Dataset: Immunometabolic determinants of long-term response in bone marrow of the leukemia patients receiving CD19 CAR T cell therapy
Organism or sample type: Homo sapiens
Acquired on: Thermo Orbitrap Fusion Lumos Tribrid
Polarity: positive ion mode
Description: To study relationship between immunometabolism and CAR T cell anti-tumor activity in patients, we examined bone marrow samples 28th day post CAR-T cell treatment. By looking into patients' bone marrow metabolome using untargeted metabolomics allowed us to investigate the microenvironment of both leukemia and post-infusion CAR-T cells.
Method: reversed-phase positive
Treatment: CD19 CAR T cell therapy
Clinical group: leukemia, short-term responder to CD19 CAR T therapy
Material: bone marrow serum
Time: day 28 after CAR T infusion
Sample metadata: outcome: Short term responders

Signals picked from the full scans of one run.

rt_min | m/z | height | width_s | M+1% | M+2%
12.72 | 274.165 | 1.4e6 | 36 | - | -
12.72 | 153.091 | 9.9e5 | 20 | - | -
12.72 | 294.134 | 9.6e5 | 26 | - | -
12.72 | 383.205 | 9.2e5 | 27 | - | -
12.72 | 575.256 | 8.9e5 | 17 | - | -
12.72 | 409.184 | 8.5e5 | 21 | - | -
12.72 | 603.495 | 8.2e5 | 13 | - | -
12.72 | 647.522 | 7.7e5 | 7 | - | -
12.72 | 560.343 | 7.5e5 | 17 | - | -
12.72 | 115.075 | 7.2e5 | 27 | - | -
12.73 | 1294.362 | 2.1e6 | 14 | 105 | -
12.73 | 411.199 | 1.6e6 | 23 | - | -
12.73 | 439.231 | 1.2e6 | 28 | - | -
12.73 | 497.273 | 1.1e6 | 20 | - | -
12.73 | 425.215 | 1.1e6 | 30 | - | -
12.73 | 179.107 | 1.0e6 | 21 | - | -
12.73 | 591.460 | 1.0e6 | 3 | - | -
12.73 | 453.210 | 1.0e6 | 23 | - | -
12.73 | 1056.296 | 9.8e5 | 12 | - | -
12.73 | 395.168 | 8.8e5 | 21 | - | -
12.73 | 355.173 | 8.7e5 | 24 | - | -
12.73 | 1146.326 | 8.4e5 | 21 | 114 | -
12.73 | 423.236 | 7.9e5 | 31 | - | -
12.73 | 467.262 | 7.8e5 | 33 | - | -
12.73 | 453.247 | 7.0e5 | 31 | - | -
12.73 | 399.199 | 6.9e5 | 30 | - | -
12.74 | 395.205 | 1.2e6 | 33 | - | -
12.74 | 1220.344 | 1.0e6 | 24 | 111 | 97
12.74 | 469.241 | 7.8e5 | 26 | - | -
12.74 | 346.186 | 7.7e5 | 22 | - | -
12.74 | 339.178 | 7.6e5 | 23 | - | -
12.74 | 167.107 | 7.1e5 | 27 | - | -
12.75 | 239.149 | 7.0e5 | 15 | - | -
12.76 | 353.157 | 1.8e6 | 25 | - | -
12.76 | 460.204 | 9.1e5 | 34 | - | -
12.76 | 483.257 | 9.0e5 | 22 | - | -
12.76 | 455.225 | 8.9e5 | 25 | - | -
12.76 | 109.065 | 8.8e5 | 23 | - | -
12.76 | 332.171 | 8.5e5 | 16 | - | -
12.76 | 353.194 | 7.5e5 | 29 | - | -
12.76 | 165.091 | 7.1e5 | 27 | - | -
12.77 | 137.096 | 1.7e6 | 43 | - | -
12.77 | 316.176 | 1.1e6 | 52 | - | -
12.77 | 119.085 | 9.2e5 | 15 | - | -
12.77 | 1055.297 | 9.1e5 | 17 | - | -
12.77 | 295.152 | 8.7e5 | 22 | - | -
12.77 | 379.173 | 8.6e5 | 33 | - | -
12.77 | 266.166 | 7.6e5 | 73 | - | -
12.77 | 297.131 | 7.5e5 | 25 | - | -
12.77 | 135.117 | 7.5e5 | 18 | - | -
12.78 | 367.173 | 1.6e6 | 30 | - | -
12.78 | 139.075 | 1.4e6 | 33 | - | -
12.78 | 337.162 | 1.4e6 | 34 | - | -
12.78 | 383.168 | 8.6e5 | 32 | - | -
12.78 | 269.138 | 8.3e5 | 23 | - | -
12.79 | 731.764 | 1.1e6 | 16 | - | -
12.79 | 748.791 | 9.3e5 | 24 | - | -
12.79 | 749.795 | 7.3e5 | 18 | - | -
12.83 | 341.195 | 7.3e5 | 28 | - | -
12.83 | 329.158 | 7.3e5 | 15 | - | -
12.84 | 369.189 | 9.9e5 | 28 | - | -
12.86 | 381.189 | 1.9e6 | 35 | - | -
12.86 | 1073.309 | 1.2e6 | 18 | 85 | -
12.86 | 768.554 | 8.0e5 | 15 | 56 | -
12.86 | 293.137 | 7.0e5 | 32 | - | -
12.86 | 425.252 | 7.0e5 | 35 | - | -
12.87 | 309.131 | 1.3e6 | 27 | - | -
12.87 | 351.178 | 1.2e6 | 35 | - | -
12.87 | 1072.309 | 1.0e6 | 19 | - | -
12.87 | 758.222 | 9.8e5 | 15 | - | -
12.87 | 279.120 | 8.3e5 | 22 | - | -
12.87 | 724.528 | 7.7e5 | 15 | - | -
12.87 | 323.147 | 2.3e6 | 28 | - | -
12.87 | 325.163 | 9.9e5 | 18 | - | -
12.87 | 1054.296 | 7.8e5 | 16 | - | -
12.89 | 765.526 | 8.2e5 | 10 | - | -
12.89 | 750.543 | 7.0e5 | 13 | - | -
12.90 | 409.220 | 1.1e6 | 17 | - | -
12.91 | 202.217 | 3.9e6 | 7 | 20 | -
12.91 | 524.371 | 1.9e6 | 12 | - | -
12.91 | 756.554 | 1.8e6 | 12 | 47 | -
12.91 | 295.116 | 1.7e6 | 25 | - | -
12.91 | 805.555 | 1.5e6 | 11 | - | -
12.91 | 311.147 | 1.4e6 | 16 | - | -
12.91 | 441.210 | 7.5e5 | 23 | - | -
12.92 | 740.522 | 7.4e5 | 15 | - | -
12.92 | 367.210 | 7.4e5 | 27 | - | -
12.92 | 810.598 | 6.9e5 | 9 | - | -
12.93 | 178.289 | 2.9e6 | 5 | - | -
12.93 | 130.159 | 2.8e6 | 9 | - | -
12.93 | 186.222 | 1.6e6 | 6 | - | -
12.93 | 128.143 | 1.4e6 | 6 | - | -
12.93 | 778.536 | 1.1e6 | 4 | 54 | -
12.93 | 118.123 | 9.5e5 | 8 | - | -
12.93 | 341.157 | 9.3e5 | 23 | - | -
12.93 | 213.113 | 9.0e5 | 8 | - | -
12.93 | 766.534 | 8.7e5 | 10 | - | -
12.93 | 262.180 | 8.1e5 | 3 | - | -
12.94 | 138.091 | 3.7e6 | 5 | - | -
12.94 | 145.170 | 3.1e6 | 5 | - | -
